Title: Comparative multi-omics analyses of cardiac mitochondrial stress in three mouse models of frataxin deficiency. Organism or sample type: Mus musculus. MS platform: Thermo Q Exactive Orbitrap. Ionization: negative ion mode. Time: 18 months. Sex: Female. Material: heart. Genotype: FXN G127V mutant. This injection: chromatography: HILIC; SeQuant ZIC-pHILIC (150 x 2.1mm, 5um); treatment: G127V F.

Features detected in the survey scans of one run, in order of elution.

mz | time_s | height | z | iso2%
302.073 | 584 | 3.1e4 | - | -
89.003 | 584 | 3.1e4 | - | -
280.072 | 584 | 1.9e4 | - | -
321.080 | 584 | 1.7e4 | - | -
116.043 | 584 | 1.6e4 | - | -
128.018 | 584 | 1.4e4 | - | -
294.068 | 585 | 4.8e4 | - | -
192.023 | 585 | 3.5e4 | - | -
102.028 | 585 | 3.0e4 | - | -
132.030 | 586 | 9.7e4 | - | -
365.116 | 586 | 4.2e4 | - | -
163.061 | 586 | 4.1e4 | - | -
192.103 | 586 | 1.4e4 | - | -
234.062 | 586 | 1.3e4 | - | -
187.097 | 588 | 1.1e5 | - | -
436.165 | 588 | 7.4e4 | - | -
359.099 | 588 | 7.2e4 | - | -
274.177 | 588 | 5.7e4 | - | -
343.122 | 588 | 5.3e4 | - | -
190.018 | 588 | 5.3e4 | - | -
152.045 | 588 | 4.8e4 | - | -
192.051 | 588 | 3.2e4 | - | -
348.087 | 588 | 3.0e4 | - | -
583.199 | 588 | 3.0e4 | - | -
228.039 | 588 | 2.2e4 | - | -
454.240 | 588 | 1.9e4 | - | -
319.078 | 588 | 1.5e4 | - | -
149.045 | 589 | 1.2e5 | - | -
239.115 | 589 | 9.7e4 | - | -
211.040 | 589 | 6.8e4 | - | -
430.147 | 589 | 6.8e4 | - | -
310.115 | 589 | 6.6e4 | - | -
285.083 | 589 | 4.4e4 | - | -
292.072 | 589 | 4.2e4 | - | -
676.322 | 589 | 3.8e4 | - | -
203.104 | 589 | 3.3e4 | - | -
308.116 | 589 | 3.3e4 | - | -
299.087 | 589 | 2.9e4 | - | -
211.084 | 589 | 2.7e4 | - | -
225.062 | 589 | 1.6e4 | - | -
